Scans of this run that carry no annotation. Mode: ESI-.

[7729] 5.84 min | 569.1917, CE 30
61.9882 (18), 73.9303 (12), 182.8750 (15), 371.3730 (16), 425.0774 (40), 493.1389 (100), 509.1721 (58)

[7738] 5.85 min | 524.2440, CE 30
59.0139 (81), 61.9884 (55), 246.2220 (26), 295.2661 (100)

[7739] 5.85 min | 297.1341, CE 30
296.2677 (100), 297.2730 (42)

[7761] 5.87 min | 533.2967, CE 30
59.0136 (76), 61.9882 (100), 97.0659 (92), 101.9786 (86), 102.0702 (72)

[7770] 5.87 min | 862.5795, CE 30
99.9736 (17), 168.0430 (22), 219.1652 (18), 259.2280 (15), 267.2325 (77), 295.2276 (100)

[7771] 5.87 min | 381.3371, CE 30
59.0142 (15), 61.9884 (14), 213.2710 (16), 263.7316 (14), 283.2673 (16), 381.3406 (100)

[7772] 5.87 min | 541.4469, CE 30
59.0138 (5), 61.9886 (6), 99.0454 (5), 124.9779 (5), 128.0007 (5), 295.2655 (8), 381.8802 (5), 455.4459 (6), 530.6744 (5), 541.4490 (100)

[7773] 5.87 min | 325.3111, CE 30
53.9049 (21), 54.0034 (19), 67.0937 (21), 177.1631 (22), 310.6614 (22), 325.3151 (100)

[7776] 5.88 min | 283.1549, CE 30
283.2643 (100), 283.3466 (1)

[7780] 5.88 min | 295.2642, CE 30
295.1759 (1), 295.2642 (100), 295.3506 (1)

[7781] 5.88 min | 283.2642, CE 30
283.2642 (100), 283.3294 (1), 283.3461 (1)

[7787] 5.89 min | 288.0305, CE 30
58.9427 (2), 59.0138 (100), 185.9629 (5), 203.9725 (14), 227.9728 (15), 228.9801 (5), 267.3340 (2), 279.9382 (2)

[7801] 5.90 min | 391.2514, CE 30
59.0139 (100), 87.0091 (57), 188.7824 (28), 255.3057 (28), 295.2654 (100), 304.7359 (30), 385.4232 (27)

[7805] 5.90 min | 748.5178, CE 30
82.0601 (3), 83.1691 (5), 89.8107 (3), 127.2260 (3), 169.7753 (3), 303.0252 (3), 748.5182 (100)

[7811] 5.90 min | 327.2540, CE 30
59.0139 (46), 66.0730 (15), 97.0667 (17), 116.9969 (14), 200.8420 (17), 327.2570 (100)

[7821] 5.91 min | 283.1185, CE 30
282.2531 (1), 283.1842 (1), 283.1980 (1), 283.2643 (100), 283.3292 (1), 283.3469 (1)

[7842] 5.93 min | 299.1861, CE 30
59.0139 (100), 87.0088 (67), 117.0151 (35), 143.0715 (53), 148.8330 (39), 173.9570 (40), 217.0035 (99), 299.1897 (94)

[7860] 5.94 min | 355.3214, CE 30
59.0139 (100), 73.0302 (44), 173.0429 (37), 317.9173 (40)

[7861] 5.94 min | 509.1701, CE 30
79.4007 (62), 90.9755 (52), 291.4238 (68), 376.7436 (62), 493.1341 (100)

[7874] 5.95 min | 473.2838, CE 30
53.0024 (8), 59.0139 (28), 78.0921 (8), 87.0089 (13), 112.9857 (7), 151.0547 (7), 371.7455 (7), 473.2820 (100)

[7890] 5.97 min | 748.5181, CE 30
83.2809 (100), 89.4314 (17), 91.4736 (17), 748.5208 (45)

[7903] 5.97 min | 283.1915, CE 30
283.1841 (1), 283.1988 (1), 283.2642 (100), 283.3293 (1), 283.3466 (1)

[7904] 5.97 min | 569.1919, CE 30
161.9375 (55), 283.2649 (90), 284.2725 (51), 425.0753 (72), 493.1387 (100)

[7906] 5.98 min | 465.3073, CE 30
59.0138 (100), 61.9883 (43), 148.9653 (31), 405.2854 (47)

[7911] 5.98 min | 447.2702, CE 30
59.0137 (61), 87.0086 (26), 141.0181 (27), 283.2646 (62), 344.1531 (25), 362.1544 (38), 363.1527 (100), 365.2691 (62), 431.2146 (95)

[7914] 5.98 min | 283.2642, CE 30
283.1994 (1), 283.2644 (100), 283.3300 (1), 283.3466 (1)

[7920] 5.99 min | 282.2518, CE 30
78.0841 (6), 107.0795 (7), 185.1552 (7), 282.2518 (100)

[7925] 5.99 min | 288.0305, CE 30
59.0138 (100), 76.0784 (3), 185.9639 (4), 203.9728 (12), 227.9740 (14)

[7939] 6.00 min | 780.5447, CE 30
142.8706 (5), 152.8053 (5), 186.0380 (6), 279.1174 (6), 352.4258 (6), 446.8236 (6), 780.5461 (100)

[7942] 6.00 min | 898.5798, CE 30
279.2332 (19), 281.2484 (100), 317.2142 (48), 319.2281 (29)

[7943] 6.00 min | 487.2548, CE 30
59.0139 (100), 81.7999 (24), 87.0086 (28), 103.1687 (22), 155.2941 (24), 203.3639 (21), 253.9848 (25)

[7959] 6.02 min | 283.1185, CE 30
282.2529 (1), 283.2643 (100), 283.3297 (1), 283.3465 (1)

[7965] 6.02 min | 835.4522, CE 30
100.9335 (7), 257.2264 (18), 301.2170 (100), 412.9185 (9), 448.7259 (8), 469.2312 (11)

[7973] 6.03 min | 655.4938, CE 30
69.6818 (10), 91.7007 (9), 116.4974 (7), 173.1887 (8), 219.4883 (8), 276.4220 (8), 556.1274 (9), 655.4958 (100)

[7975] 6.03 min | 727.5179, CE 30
90.8800 (9), 114.9361 (8), 223.1761 (8), 283.2666 (9), 359.1538 (100), 360.1559 (10), 427.2153 (69), 443.2493 (34)

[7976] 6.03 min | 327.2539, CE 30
51.0199 (25), 59.0138 (51), 87.0089 (27), 89.9466 (22), 309.2461 (23), 327.2567 (100)

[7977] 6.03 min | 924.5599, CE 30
113.0242 (4), 116.8602 (2), 152.9957 (4), 158.1051 (2), 281.2487 (5), 289.3403 (2), 305.2491 (3), 330.2079 (3), 393.1594 (2), 425.4884 (2), 498.2622 (3), 513.1850 (2), 587.6607 (2), 642.3028 (5), 660.3241 (3), 833.2731 (2), 924.5618 (100)

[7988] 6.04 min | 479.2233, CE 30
59.0142 (100), 69.4674 (74), 71.1588 (82), 92.8516 (90), 95.2944 (83), 97.1142 (86), 105.1979 (80), 107.1937 (73), 184.6636 (95)

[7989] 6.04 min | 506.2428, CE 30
56.6555 (5), 61.9883 (100), 64.8316 (5), 70.6370 (5), 147.1644 (4), 151.5376 (5), 332.4078 (5)

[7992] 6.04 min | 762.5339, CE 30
84.7268 (6), 131.9326 (1), 370.6967 (1), 762.5341 (100)

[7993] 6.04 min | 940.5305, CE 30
131.9090 (4), 141.0168 (100), 247.7296 (4), 438.2320 (4), 531.1304 (4), 743.1008 (4)

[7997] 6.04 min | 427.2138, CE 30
59.0138 (6), 121.0297 (3), 427.2161 (100)

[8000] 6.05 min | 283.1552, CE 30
283.2643 (100), 283.3297 (1), 283.3463 (1)

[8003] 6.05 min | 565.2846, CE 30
121.0294 (100), 129.0549 (14), 359.1551 (50), 538.5598 (19), 554.8218 (17)

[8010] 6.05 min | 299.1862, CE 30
59.0139 (60), 73.0296 (24), 87.0086 (33), 126.1385 (22), 143.0729 (25), 217.0027 (68), 299.1887 (100)

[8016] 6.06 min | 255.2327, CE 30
87.0086 (1), 255.2325 (100)

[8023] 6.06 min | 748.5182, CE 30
113.9447 (11), 154.0576 (11), 208.8109 (11), 577.0355 (10), 748.5187 (100)

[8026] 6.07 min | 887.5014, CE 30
359.1538 (100), 427.2166 (64), 428.2164 (8), 443.2472 (41), 491.0085 (7), 660.1733 (7), 731.5679 (7)

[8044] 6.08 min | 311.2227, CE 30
311.1519 (27), 311.2224 (66), 311.2577 (35), 311.3000 (100)

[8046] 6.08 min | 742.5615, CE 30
109.3831 (14), 137.4990 (13), 396.2843 (13), 742.5644 (100)

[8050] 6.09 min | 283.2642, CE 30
283.1995 (1), 283.2644 (100), 283.3470 (1)

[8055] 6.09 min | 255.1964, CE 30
173.0456 (9), 255.1974 (100)

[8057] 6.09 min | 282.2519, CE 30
65.0019 (5), 103.9667 (5), 282.2516 (100)

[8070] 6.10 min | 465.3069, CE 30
59.0139 (100), 62.9348 (29), 129.0695 (27), 263.9935 (31), 267.8341 (30), 394.8606 (27)

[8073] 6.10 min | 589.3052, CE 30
87.0089 (53), 145.0501 (100), 170.8214 (21), 283.2654 (50)

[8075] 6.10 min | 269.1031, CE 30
65.0313 (79), 72.9928 (100), 169.1697 (81)

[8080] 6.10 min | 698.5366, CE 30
74.0244 (14), 242.7712 (3), 330.8642 (3), 341.2294 (3), 535.8428 (3), 698.5364 (100)

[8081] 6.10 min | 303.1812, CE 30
59.0137 (100), 87.0087 (55)

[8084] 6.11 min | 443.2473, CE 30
359.1535 (100), 360.1553 (3), 427.2162 (57), 428.2176 (2), 443.2473 (6)

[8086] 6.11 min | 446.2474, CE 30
59.0139 (4), 356.0599 (3), 361.1525 (38), 362.1532 (100), 429.2156 (10), 430.2168 (78), 431.2175 (5), 446.2439 (7)

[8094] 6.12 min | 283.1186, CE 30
283.1848 (1), 283.1989 (1), 283.2642 (100), 283.3467 (1)

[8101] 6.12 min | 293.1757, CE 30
67.1181 (35), 90.8251 (43), 193.1603 (100), 293.1779 (60)

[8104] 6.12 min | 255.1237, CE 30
255.1245 (1), 255.1629 (1), 255.1981 (9), 255.2327 (100), 255.2595 (2)

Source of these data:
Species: Caenorhabditis elegans
MS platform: Thermo Orbitrap ID-X Tribrid
Study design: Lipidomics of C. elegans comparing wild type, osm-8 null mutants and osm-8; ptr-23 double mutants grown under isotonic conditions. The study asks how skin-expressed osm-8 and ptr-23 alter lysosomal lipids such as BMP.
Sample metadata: time: day 1 adult; material: whole worms (day 1 adults); medium: NGM plates with OP50, 51 mM NaCl; genotype: osm-8(dr170) ptr-23(dr180) double mutant; method: negative mode lipidomics, C18
Data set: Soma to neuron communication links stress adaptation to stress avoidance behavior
